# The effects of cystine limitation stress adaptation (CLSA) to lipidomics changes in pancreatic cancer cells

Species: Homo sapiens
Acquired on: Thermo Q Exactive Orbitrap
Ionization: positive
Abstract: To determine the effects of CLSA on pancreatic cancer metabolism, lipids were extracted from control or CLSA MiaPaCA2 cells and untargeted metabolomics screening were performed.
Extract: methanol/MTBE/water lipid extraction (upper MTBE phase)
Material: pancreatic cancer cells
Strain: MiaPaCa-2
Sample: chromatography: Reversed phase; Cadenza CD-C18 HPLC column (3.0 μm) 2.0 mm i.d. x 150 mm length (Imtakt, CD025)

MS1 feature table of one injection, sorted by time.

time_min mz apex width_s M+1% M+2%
2.01 316.175 1.4e6 32 - -
2.01 227.128 1.4e6 23 - -
2.01 292.212 1.4e6 10 - -
2.01 344.207 1.4e6 13 - -
2.01 370.259 1.4e6 30 - -
2.01 227.164 1.3e6 19 - -
2.01 328.212 1.2e6 34 - -
2.01 255.159 1.2e6 31 - -
2.01 264.181 1.2e6 19 - -
2.01 314.196 1.1e6 27 - -
2.01 328.175 1.1e6 19 - -
2.01 170.066 1.1e6 10 - -
2.01 310.222 1.1e6 10 - -
2.01 199.133 1.1e6 10 - -
2.01 213.112 1.0e6 25 - -
2.01 241.144 1.0e6 21 - -
2.01 271.154 9.8e5 24 - -
2.01 270.170 9.2e5 15 - -
2.01 271.190 9.2e5 28 - -
2.01 226.107 9.0e5 19 - -
2.01 274.238 8.7e5 31 - -
2.01 155.107 8.7e5 21 - -
2.01 209.154 8.6e5 19 - -
2.01 290.233 8.5e5 12 - -
2.01 165.091 8.3e5 15 - -
2.01 141.091 7.7e5 21 - -
2.01 228.160 7.2e5 15 - -
2.01 294.191 6.8e5 33 - -
2.01 172.133 6.7e5 21 - -
2.01 412.269 6.3e5 15 - -
2.01 295.190 6.0e5 15 - -
2.07 302.233 3.2e6 22 16 -
2.07 261.110 2.9e6 15 - -
2.07 256.154 2.9e6 19 - -
2.07 330.264 2.8e6 28 - -
2.07 284.186 2.6e6 12 - -
2.07 332.243 2.6e6 28 - -
2.07 244.191 2.5e6 19 - -
2.07 318.228 2.2e6 34 - -
2.07 258.206 2.1e6 22 - -
2.07 273.089 2.0e6 12 - -
2.07 442.338 2.0e6 12 - -
2.07 334.222 1.8e6 36 - -
2.07 374.290 1.7e6 34 - -
2.07 314.233 1.7e6 37 - -
2.07 171.149 1.6e6 27 - -
2.07 228.196 1.5e6 15 - -
2.07 304.248 1.3e6 24 - -
2.07 229.143 1.3e6 12 - -
2.07 404.301 1.2e6 27 - -
2.07 243.159 1.2e6 12 - -
2.07 232.191 1.1e6 15 - -
2.07 396.247 1.1e6 12 - -
2.07 269.175 1.0e6 22 - -
2.07 334.259 9.0e5 37 - -
2.07 278.196 8.9e5 15 - -
2.07 384.275 8.6e5 23 - -
2.07 416.264 8.4e5 15 - -
2.07 183.138 7.9e5 19 - -
2.07 220.154 7.8e5 21 - -
2.07 151.035 7.3e5 22 - -
2.07 223.169 7.3e5 15 - -
2.07 398.290 6.8e5 28 - -
2.07 312.253 5.1e5 28 - -
2.12 387.180 4.2e6 12 25 -
2.12 446.254 4.1e6 15 - -
2.12 163.075 4.0e6 15 - -
2.12 340.248 3.6e6 12 - -
2.12 460.270 2.7e6 12 - -
2.12 258.137 2.6e6 15 - -
2.12 360.274 2.5e6 28 22 -
2.12 474.286 2.3e6 15 - -
2.12 420.202 2.3e6 12 - -
2.12 298.201 2.1e6 15 - -
2.12 320.295 2.0e6 19 - -
2.12 312.217 1.7e6 15 - -
2.12 326.233 1.7e6 15 - -
2.12 386.290 1.6e6 25 - -
2.12 263.081 1.6e6 12 - -
2.12 434.275 1.6e6 51 - -
2.12 356.279 1.4e6 40 - -
2.12 500.379 1.2e6 12 - -
2.12 177.055 1.2e6 9 - -
2.12 241.180 1.0e6 15 - -
2.12 414.285 1.0e6 22 - -
2.12 444.332 7.6e5 25 - -
2.12 448.327 7.4e5 19 - -
2.12 200.165 7.2e5 12 - -
2.12 270.207 6.4e5 12 - -
2.12 213.232 5.1e5 27 - -
2.12 486.343 3.2e5 22 - -
2.16 207.174 3.3e6 15 - -
2.16 304.212 3.0e6 25 - -
2.16 852.632 2.8e6 12 - -
2.16 358.259 2.4e6 37 - -
2.16 223.096 2.4e6 30 - -
2.16 319.186 2.4e6 12 - -
2.16 260.222 2.3e6 19 - -
2.16 149.023 2.2e6 19 - -
2.16 344.243 2.2e6 34 - -
2.16 396.274 2.1e6 15 - -
2.16 344.316 2.0e6 12 - -
2.16 388.269 2.0e6 34 - -
2.16 372.274 2.0e6 40 - -
2.16 327.008 1.9e6 15 - -
2.16 329.005 1.7e6 22 - -
2.16 302.269 1.7e6 15 - -
2.16 388.306 1.6e6 25 - -
2.16 316.285 1.6e6 19 - -
2.16 192.138 1.5e6 150 - -
2.16 276.217 1.5e6 25 - -
2.16 342.300 1.5e6 24 - -
2.16 561.474 1.4e6 12 - -
2.16 336.238 1.4e6 19 - -
2.16 768.538 1.3e6 12 - -
2.16 324.217 1.2e6 15 - -
2.16 330.190 1.2e6 31 - -
2.16 311.185 1.2e6 19 - -
2.16 312.180 1.1e6 15 - -
2.16 255.195 1.1e6 27 - -
2.16 400.306 1.1e6 28 - -
2.16 322.222 1.0e6 19 - -
2.16 382.259 1.0e6 19 - -
2.16 402.321 9.0e5 48 - -
2.16 368.243 8.9e5 15 - -
2.16 225.185 8.8e5 25 - -
2.16 340.212 8.6e5 12 - -
2.16 384.311 8.6e5 34 - -
2.16 412.306 8.3e5 15 - -
2.16 558.421 8.0e5 15 - -
2.16 390.212 7.9e5 22 - -
2.16 404.228 7.5e5 19 - -
2.16 253.180 7.3e5 22 - -
2.16 436.291 7.2e5 30 - -
2.16 283.190 7.1e5 19 - -
2.16 448.254 7.1e5 24 - -
2.16 460.291 6.8e5 15 - -
2.16 432.332 6.7e5 22 - -
2.16 277.143 6.7e5 22 - -
2.16 354.264 6.6e5 30 - -
2.16 442.280 3.6e5 15 - -
2.21 228.015 1.8e6 12 - -
2.21 372.311 1.6e6 34 - -
2.21 516.333 1.4e6 12 - -
2.21 320.243 1.3e6 25 - -
2.21 354.227 1.2e6 12 - -
2.21 348.274 1.1e6 30 - -
2.21 362.290 9.4e5 22 - -
2.21 414.321 9.4e5 28 - -
2.21 330.300 9.4e5 24 - -
2.21 364.269 9.2e5 48 - -
2.21 215.164 9.1e5 27 - -
2.21 225.149 8.6e5 28 - -
2.21 360.311 8.2e5 27 - -
2.21 448.233 6.7e5 15 - -
2.21 476.285 5.9e5 39 - -
2.21 410.238 5.7e5 15 - -
2.21 405.268 5.6e5 15 - -
2.27 262.201 2.1e6 17 - -
2.27 416.301 1.6e6 27 27 -
2.27 432.296 1.4e6 37 - -
2.27 257.175 1.4e6 19 - -
2.27 239.164 1.2e6 25 - -
2.27 158.154 1.2e6 15 - -
2.27 348.326 9.0e5 21 - -
2.27 390.321 8.3e5 17 - -
2.27 430.317 7.8e5 28 - -
2.27 430.353 7.3e5 22 - -
2.27 478.301 7.3e5 44 - -
2.27 520.348 7.0e5 44 - -
2.27 458.311 6.4e5 17 - -
2.27 460.327 6.0e5 33 - -
2.27 285.206 5.6e5 15 - -
2.27 430.280 5.6e5 30 - -
2.27 458.347 5.6e5 22 - -
2.27 297.206 5.4e5 22 - -
2.27 392.300 5.4e5 22 - -
2.27 145.178 4.6e5 19 - -
2.27 338.253 3.8e5 19 - -
2.32 270.315 5.3e6 15 - -
2.32 488.314 4.0e6 15 26 -
2.32 274.274 3.6e6 12 - -
2.32 285.106 3.0e6 15 - -
2.32 370.331 1.1e6 24 - -
2.32 416.337 8.9e5 41 - -
2.32 428.337 7.4e5 15 - -
2.32 227.201 7.2e5 21 - -
2.32 346.295 7.1e5 27 - -
2.32 464.286 6.4e5 42 - -
2.32 298.238 6.1e5 19 - -
2.32 230.211 5.5e5 22 - -
2.32 358.331 4.7e5 15 - -
2.32 446.348 4.5e5 13 - -
2.32 474.343 4.3e5 19 - -
2.32 510.291 3.7e5 17 - -
2.32 167.154 3.6e5 20 - -
2.32 315.217 3.5e5 17 - -
2.32 209.201 3.5e5 15 - -
2.38 493.375 5.1e6 12 - -
2.38 313.321 3.2e6 12 - -
